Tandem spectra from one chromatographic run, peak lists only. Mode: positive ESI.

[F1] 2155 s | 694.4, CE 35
676.5:100 449.3:32 637.2:28 578.6:26 514.4:23 497.0:20 415.2:19 358.5:18 659.6:16 567.5:14 484.9:14 641.2:12 653.2:12 644.5:12

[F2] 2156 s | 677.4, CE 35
645.2:100 635.0:96 487.9:70 658.6:68 586.9:59 660.2:58 550.8:57 536.4:56 518.4:51 649.5:44 464.7:42 420.3:35 609.6:34 315.4:21

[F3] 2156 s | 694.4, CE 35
659.1:100 497.3:83 353.2:52 514.4:39 676.4:37 593.9:35 567.3:31 521.8:20 335.3:20 366.9:16 391.3:15 662.7:13 577.3:12 261.2:11

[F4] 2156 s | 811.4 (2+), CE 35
736.9:100 680.2:47 788.5:23 1165.5:18 666.3:17 680.9:16 722.7:15 1222.5:9 1164.5:9 1066.5:8 728.0:7 723.5:6 794.0:6 793.3:6

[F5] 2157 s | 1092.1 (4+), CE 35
1059.2:100 1362.6:98 1313.9:94 1143.4:88 1411.9:30 1313.2:29 935.0:26 1336.1:19 769.4:16 1221.2:15 1714.2:14 704.4:13 1489.3:10 1487.0:10

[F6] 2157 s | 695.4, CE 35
642.1:100 354.3:92 554.1:88 353.2:75 449.3:71 677.3:68 348.3:58 614.0:57 522.1:56 383.5:54 333.6:51 320.9:50 660.1:47 497.6:41

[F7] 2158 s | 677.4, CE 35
537.8:100 659.3:88 618.2:62 353.4:49 634.4:29 515.3:24 478.9:19 587.1:18 465.4:12 243.4:11

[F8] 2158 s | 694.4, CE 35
497.3:100 659.1:62 676.7:49 429.4:40 353.2:37 513.7:25 623.0:15 566.2:13 677.4:11 515.2:11 261.1:11 640.5:10 394.4:10 272.1:10

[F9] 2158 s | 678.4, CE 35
660.2:100 646.2:73 644.6:58 578.5:56 570.4:56 220.3:54 353.4:51 661.3:44 347.3:36 545.7:32 335.3:31 341.0:31 539.8:29 364.4:22

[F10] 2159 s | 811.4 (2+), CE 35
736.9:100 680.2:39 788.5:16 1165.5:12 666.2:12 722.7:11 681.0:10 1164.6:9 1066.5:6 1222.6:6 728.0:5 794.1:5 793.3:5 723.6:4

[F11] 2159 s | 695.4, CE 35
353.7:100 660.4:77 367.2:73 675.1:70 515.2:63 533.3:60 456.1:49 677.6:48 613.5:47 490.4:45 676.9:45 576.4:34 354.3:28 245.2:25

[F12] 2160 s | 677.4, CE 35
515.5:100 575.7:64 633.4:55 542.1:48 601.4:48 414.9:43 278.3:36 497.2:29 543.0:28 605.4:26 462.0:24 465.9:23 272.1:19 593.5:13

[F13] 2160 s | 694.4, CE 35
659.1:100 353.0:85 497.3:47 469.1:34 512.2:19 568.3:18 594.0:17 514.9:12 261.5:12 661.6:11 676.7:11 662.4:9 199.4:9 650.5:9

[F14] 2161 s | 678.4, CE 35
625.4:100 634.2:49 434.2:44 596.8:43 642.0:40 583.7:34 335.3:30 640.9:27 425.6:24 633.6:23 537.6:23 347.3:23 450.5:22 626.3:19

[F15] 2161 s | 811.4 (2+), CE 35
736.8:100 680.2:61 737.5:29 788.5:21 722.8:19 1165.6:19 666.2:17 680.9:14 793.6:12 1222.5:8 1164.6:8 1066.4:8 1065.5:5 995.5:5

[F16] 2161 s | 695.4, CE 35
660.1:100 524.4:79 597.6:70 546.7:66 677.3:59 498.3:59 645.1:46 515.5:35 439.1:30 633.4:29 237.5:26 227.3:24 604.8:23 619.3:22

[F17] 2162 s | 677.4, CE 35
659.4:100 614.2:64 284.5:56 358.2:55 536.7:50 505.5:48 617.4:46 397.1:35 304.2:26 509.7:25 599.5:22 355.4:22 273.2:17 660.2:13

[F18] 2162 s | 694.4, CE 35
353.0:100 368.2:69 523.2:55 321.1:50 261.3:47 497.2:36 596.0:31 607.9:26 662.4:23 632.0:20 676.3:17 405.6:16 335.2:14 514.3:13

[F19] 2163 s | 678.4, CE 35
660.3:100 661.1:81 393.2:69 632.2:39 239.4:34 580.6:33 590.2:32 537.4:30 281.9:28 616.0:26 337.2:22 318.4:20 293.3:18 244.2:16

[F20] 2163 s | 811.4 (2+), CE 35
736.9:100 680.2:43 1165.5:14 680.9:13 788.3:13 722.7:11 666.5:11 1164.5:9 793.6:9 1222.5:7 1166.4:6 727.8:5 1066.5:5 788.9:5

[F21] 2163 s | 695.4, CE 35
652.1:100 677.3:93 557.4:79 523.7:79 498.0:61 663.5:44 671.8:42 280.1:41 611.1:39 309.2:37 573.0:34 611.7:24 660.2:21 566.1:15

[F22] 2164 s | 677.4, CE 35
465.4:100 352.1:87 659.1:85 320.9:47 587.1:32 337.3:25 515.2:21 478.2:20 494.3:15 617.2:15 394.0:13 447.4:13 237.3:12 306.9:8

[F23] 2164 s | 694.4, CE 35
659.2:100 571.4:79 359.5:59 658.1:57 676.5:52 514.6:47 348.1:45 353.2:44 335.2:39 517.5:35 500.9:28 677.2:22 647.0:21 325.2:20

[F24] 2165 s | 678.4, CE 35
467.2:100 659.8:77 515.8:72 473.9:63 669.0:50 194.6:43 660.8:29 617.3:21 628.0:21 395.1:19 466.5:19 344.2:18 299.4:17 465.4:16

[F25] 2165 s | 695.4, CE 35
677.0:100 667.9:76 597.6:66 554.0:62 660.0:55 383.3:54 523.7:40 359.4:38 354.3:35 650.6:34 659.3:28 483.1:25 467.4:20 397.1:18

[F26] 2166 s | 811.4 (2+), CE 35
736.8:100 680.3:61 737.4:30 788.5:21 1165.6:15 722.8:12 666.1:12 1164.7:11 1222.5:9 1066.4:9 793.4:8 1065.4:6 666.9:5 794.1:5

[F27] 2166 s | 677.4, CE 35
596.1:100 465.3:61 661.9:54 649.5:52 203.1:39 447.5:32 391.5:27 658.7:26 293.2:23 617.2:23 501.1:20 429.3:19 653.9:14 329.1:11

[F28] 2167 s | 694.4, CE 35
672.5:100 578.4:58 676.6:56 321.1:49 497.1:47 642.0:38 622.2:34 433.4:27 451.0:26 667.6:23 398.3:23 592.2:23 648.4:21 369.1:19

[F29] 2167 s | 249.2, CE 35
173.2:100 115.3:15 114.6:15 172.6:13 117.1:12 86.3:5 174.9:5 230.9:5 100.6:2 132.4:2 101.4:2

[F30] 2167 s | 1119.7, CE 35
510.6:100 809.4:99 954.4:81 1102.0:78

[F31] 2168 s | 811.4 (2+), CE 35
736.8:100 680.5:61 737.5:51 788.5:29 1165.6:25 666.2:19 722.7:19 1222.5:14 728.0:13 793.6:9 1164.5:8 1066.5:7 679.8:7 802.0:5

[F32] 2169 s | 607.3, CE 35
395.2:100 363.2:9 396.2:6 575.2:2

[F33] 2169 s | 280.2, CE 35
249.0:100 118.3:6

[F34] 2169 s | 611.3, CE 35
450.1:100 399.2:90 449.2:84 398.2:73 579.3:41 397.2:39 448.2:21 195.1:16 438.2:14 437.2:11 366.3:10 196.2:10 236.2:10 367.2:9

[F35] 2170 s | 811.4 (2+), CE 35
736.8:100 680.5:58 737.4:32 788.5:22 1165.5:19 679.7:16 722.7:15 666.2:15 1222.5:12 794.1:11 793.4:10 1166.6:9 1066.5:9 728.1:8

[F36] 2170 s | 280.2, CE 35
249.0:100 118.2:8 244.1:4

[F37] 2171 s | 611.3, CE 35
450.1:100 399.2:88 398.2:74 449.2:69 579.3:47 397.2:33 448.2:19 438.2:14 195.1:14 366.2:13 437.2:11 367.2:10 370.2:9 365.3:8

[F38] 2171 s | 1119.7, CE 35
988.3:100 648.2:77 954.4:72 1091.8:67 955.1:60 682.2:59 1101.4:48 662.5:34 681.6:28 828.1:23

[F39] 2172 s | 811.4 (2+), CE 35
736.8:100 680.4:58 737.5:24 722.9:18 1165.5:17 788.5:17 666.2:11 793.8:9 1222.6:8 1164.5:7 1066.5:6 1166.5:6 666.9:5 994.5:4

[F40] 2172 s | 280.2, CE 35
249.0:100 118.3:6

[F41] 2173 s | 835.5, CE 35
794.1:100 548.3:97 696.1:69 802.9:60 752.8:58 682.3:39 799.1:31 795.0:27 697.0:26 803.7:26 753.4:24 745.3:22 739.0:18 773.0:15

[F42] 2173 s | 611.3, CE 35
450.2:100 399.2:78 449.2:73 398.3:63 579.3:42 397.2:37 448.1:23 195.1:15 438.2:13 367.3:13 437.2:10 578.6:9 369.2:9 365.1:7

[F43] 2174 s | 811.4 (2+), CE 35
736.7:100 680.2:47 737.5:40 788.6:26 680.9:21 1165.5:19 666.2:15 722.8:13 1164.6:10 793.7:10 1066.5:9 1222.6:7 802.3:6 723.4:6

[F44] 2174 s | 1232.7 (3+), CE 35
1367.2:100 1490.4:71 1489.7:61 1366.4:52 1092.5:38 964.2:29 1638.2:21 1639.1:20 1127.3:20 1212.5:18 1369.0:16 1416.4:15 701.2:14 965.3:12

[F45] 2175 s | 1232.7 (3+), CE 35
1366.1:100 876.1:82 1653.4:77 1217.4:66 1367.1:53 1059.1:38 867.5:29 1652.3:24 614.1:17 929.1:11 427.3:6

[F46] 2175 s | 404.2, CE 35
386.9:100

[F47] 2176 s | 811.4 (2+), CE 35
737.1:100 680.2:49 736.5:35 788.4:27 1165.5:19 666.3:19 680.9:18 722.8:13 793.7:12 1066.4:9 1164.5:9 1222.5:8 1166.5:7 723.5:6

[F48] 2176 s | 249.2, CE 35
173.1:100 115.2:35 172.5:26 117.2:13 114.4:7 231.1:6 101.3:5 175.2:3 174.5:2 116.6:2

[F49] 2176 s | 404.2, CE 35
387.1:100 386.4:20

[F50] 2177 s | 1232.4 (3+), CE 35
1366.5:100 1086.6:84 1092.8:70 1211.8:62 1638.1:59 1416.2:58 1489.6:58 1024.4:32 1127.2:28 726.8:25 1092.0:23 908.2:23 1077.3:20 911.6:20

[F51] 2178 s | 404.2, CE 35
387.2:100 386.5:28 369.2:3

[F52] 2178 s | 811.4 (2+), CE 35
737.0:100 680.2:42 788.5:26 736.3:23 681.0:21 1165.5:20 666.3:15 722.7:11 1066.7:8 1222.5:7 728.0:7 1164.4:7 793.4:6 1166.6:5

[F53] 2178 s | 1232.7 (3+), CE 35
1490.0:100 1366.5:94 1638.4:43 1489.2:40 1086.9:31 1023.8:30 1367.2:25 1357.8:24 1211.4:23 1628.9:19 1629.7:18 1076.9:16 1193.8:14 918.4:12

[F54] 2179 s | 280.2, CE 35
249.2:100 248.6:20 118.2:4 172.9:2

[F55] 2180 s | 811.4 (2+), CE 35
736.7:100 680.2:49 737.4:28 1165.5:16 788.4:16 666.2:15 723.1:14 681.0:13 793.6:10 1222.5:8 1164.5:8 789.1:7 1066.4:6 1166.5:6

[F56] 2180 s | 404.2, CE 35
387.2:100 386.5:23 369.2:2

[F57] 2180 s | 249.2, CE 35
173.0:100 115.1:25 114.5:8 117.2:7 101.2:7 231.1:5 175.2:5 116.6:2

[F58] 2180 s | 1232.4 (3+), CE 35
1366.6:100 1489.7:80 1086.6:28 1211.8:26 1092.5:13 753.9:13 1187.6:12 1077.1:11 1053.6:10 1416.3:10 911.3:10 964.8:9 1183.7:9 719.1:8

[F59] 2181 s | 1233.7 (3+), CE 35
1490.3:100 1367.3:96 1092.9:63 1489.6:42 1366.5:39 1638.6:37 1416.9:35 1416.3:26 1212.7:19 1211.9:18 964.2:18 1183.4:15 1078.0:12 700.0:11

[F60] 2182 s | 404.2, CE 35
386.9:100

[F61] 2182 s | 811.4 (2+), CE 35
736.7:100 680.6:54 737.4:39 788.5:27 1165.5:23 679.9:21 723.0:20 666.2:16 1066.5:10 1222.5:10 1164.5:9 727.9:8 793.9:7 666.8:6

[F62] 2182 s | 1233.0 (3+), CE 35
1367.0:100 1489.5:62 1629.6:51 1092.6:51 1287.3:31 1416.2:24 1086.9:22 1638.4:17 1173.7:17 1082.4:15 1086.0:14 623.0:14 965.2:13 865.3:13

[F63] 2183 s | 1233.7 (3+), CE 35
1490.5:100 1366.9:67 1092.9:34 1489.4:26 1416.8:23 1367.7:18 1212.1:17 1416.2:16 1213.0:15 1638.6:13 965.2:10 865.1:9 700.0:8 964.1:8

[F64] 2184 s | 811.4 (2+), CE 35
736.9:100 680.3:59 788.6:21 1165.5:15 722.7:11 666.5:11 1164.6:8 1222.5:8 794.0:7 728.1:7 1066.4:5 1221.6:4 737.9:4 1166.6:4

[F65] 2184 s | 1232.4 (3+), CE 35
1366.6:100 1489.7:80 1023.9:29 964.4:23 821.8:22 1638.6:21 960.7:18 1416.3:17 929.7:16 1122.0:16 865.3:15 1629.4:14 1637.8:13 1261.2:12

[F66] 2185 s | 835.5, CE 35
802.9:100 794.3:63 752.8:41 803.5:28 696.0:27 696.9:22 682.7:22 472.2:18 817.2:14 817.9:12 739.4:9 554.1:8 761.5:8 731.9:8

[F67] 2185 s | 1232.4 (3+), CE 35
1638.0:100 911.2:96 1546.4:86 1794.7:73 1628.4:48 1489.1:45 964.1:31 718.3:24 1366.3:19 726.4:12 1173.1:11

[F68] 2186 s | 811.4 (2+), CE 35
736.8:100 680.3:61 737.4:25 1165.5:22 788.6:18 666.2:16 723.0:13 1222.5:11 1164.6:8 794.1:7 1066.4:6 681.4:5 728.4:5 1223.6:4

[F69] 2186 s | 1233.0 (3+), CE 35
1366.6:100 1489.5:76 1086.8:64 1416.4:31 1092.9:28 1212.6:28 1179.7:19 1490.4:17 1628.6:17 964.2:16 691.3:16 544.4:15 1357.1:13 847.3:11

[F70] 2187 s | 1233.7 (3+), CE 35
1490.0:100 1092.9:49 1367.3:49 1366.6:42 1490.7:36 1638.7:31 1212.3:29 1416.7:23 1368.0:9 700.0:9 1183.0:8 1087.3:8 964.2:8 1415.8:8

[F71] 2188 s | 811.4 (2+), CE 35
736.8:100 680.2:50 737.6:34 788.5:22 680.9:22 1165.5:18 722.8:16 666.2:12 1164.7:11 1222.6:10 1066.5:8 794.0:8 1166.6:7 723.5:6

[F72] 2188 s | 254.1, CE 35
151.1:100 152.1:28 238.1:10 239.2:10 129.2:9 225.1:8 226.1:5 130.3:4 240.3:4 197.1:4 179.3:4 169.1:3 198.2:3 167.2:2

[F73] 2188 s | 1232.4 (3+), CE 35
1367.1:100 1489.5:96 1366.4:80 1092.6:74 700.4:49 1193.3:43 797.3:41 1580.9:40 1638.0:36 963.9:36 1308.3:31 1415.6:28 1049.6:24 1077.6:22

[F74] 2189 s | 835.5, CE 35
753.0:100 802.8:98 794.5:57 803.6:54 696.3:49 795.2:25 682.1:21 754.1:14 492.6:14 785.2:13 818.3:11 408.4:10 715.6:10 251.4:10

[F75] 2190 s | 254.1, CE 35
151.1:100 152.2:52 129.1:16 167.2:9 239.3:8 238.1:8 180.2:7 168.5:5 225.1:5 153.2:5 226.2:5 179.1:4 105.3:4 103.3:4

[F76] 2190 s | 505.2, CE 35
329.1:100 253.0:77 349.0:17 474.2:15 389.2:13 254.5:13 431.4:12 414.7:11 407.4:10 470.2:10 231.1:9 487.3:9 325.2:9 468.7:8

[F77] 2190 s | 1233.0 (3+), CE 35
1366.7:100 1489.6:99 1092.5:93 1416.6:70 1490.3:37 1126.9:37 1007.0:34 1365.2:33 1211.5:33 1367.6:30 1212.1:27 1580.7:25 1213.0:22 1489.0:19

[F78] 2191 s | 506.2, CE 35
263.3:100 254.2:20 253.3:16 275.2:11 425.3:8 307.3:7 329.2:6 416.2:6 329.9:6 447.3:4 381.4:4 446.2:4 448.6:4 475.3:4

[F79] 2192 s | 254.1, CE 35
151.2:100 152.2:49 239.1:22 238.2:10 226.2:9 130.2:6 240.3:5 129.4:5 167.1:3 198.2:3 141.2:3 157.3:3 77.5:3 104.2:2

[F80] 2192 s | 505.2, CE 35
253.2:100 329.2:93 476.9:21 491.3:19 487.3:16 309.5:14 398.3:14 277.2:12 365.4:12 470.1:12 459.4:11 279.1:11 463.5:10 445.2:9

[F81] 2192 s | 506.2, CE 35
263.2:100 263.8:17 253.1:17 254.2:11 330.1:10 289.1:8 293.0:7 307.2:7 447.2:7 344.3:6 329.3:5 461.5:5 282.8:4 274.9:4

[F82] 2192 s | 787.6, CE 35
524.4:100 745.4:94 504.4:94 764.0:90 503.3:89 523.4:85 535.0:74 505.3:68 660.9:65 681.1:64 665.0:58 625.1:55 482.3:48 507.5:44

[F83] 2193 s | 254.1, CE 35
151.2:100 152.2:60 239.1:20 238.1:11 226.1:10 168.2:9 198.2:8 129.2:8 153.2:6 240.3:5 211.2:3 103.1:3 236.2:3 104.6:3

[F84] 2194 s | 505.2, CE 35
253.1:100 329.1:53 491.9:26 445.4:24 459.2:15 446.5:11 470.3:11 475.2:10 369.3:8 361.1:7 420.0:6 328.0:6 476.5:6 347.2:5

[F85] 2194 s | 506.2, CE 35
263.2:100 254.2:22 263.9:18 253.1:18 307.3:10 381.3:7 425.2:7 289.4:7 390.4:6 330.2:5 447.1:3 290.4:3 182.3:3 378.4:3

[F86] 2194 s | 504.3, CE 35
469.3:100 325.1:47 486.9:29 233.2:17 486.1:13 468.7:11 215.3:10 246.3:9 485.2:8 307.4:7 333.4:7 459.0:7 369.2:7 423.6:6

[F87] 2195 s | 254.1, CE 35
151.2:100 152.1:37 238.1:11 239.1:10 129.3:10 130.2:7 225.2:6 226.1:6 240.1:5 186.1:4 197.3:4 185.2:3 169.2:2 170.4:2

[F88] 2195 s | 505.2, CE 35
487.2:100 253.2:94 329.2:82 347.1:34 459.2:21 325.1:18 326.6:16 358.2:12 209.0:11 307.3:11 449.1:11 309.2:9 477.2:9 427.6:7

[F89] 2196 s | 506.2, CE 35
263.3:100 253.1:70 254.1:59 425.0:9 307.6:8 488.2:7 329.3:4 462.9:4 292.8:4 306.9:3 200.6:3 159.3:3 289.2:3 147.2:3

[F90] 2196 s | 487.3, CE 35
347.6:100 431.0:98 451.4:81 441.2:56 391.2:35 453.0:34 478.4:34 358.2:33 469.1:32 458.6:29 413.1:28 275.3:25 253.3:24 415.4:22

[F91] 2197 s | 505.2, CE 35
329.2:100 253.1:51 445.4:13 330.8:11 463.5:10 163.1:7 345.9:7 216.3:7 443.6:7 323.3:6 478.2:6 487.5:6 220.3:5 446.3:5

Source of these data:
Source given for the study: Spinacia oleracea
Instrument: LTQ-FT (Thermo Fisher Scientific)
This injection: tissue: leaf; organism: Spinacia oleracea; cultivar: Nihon
Study: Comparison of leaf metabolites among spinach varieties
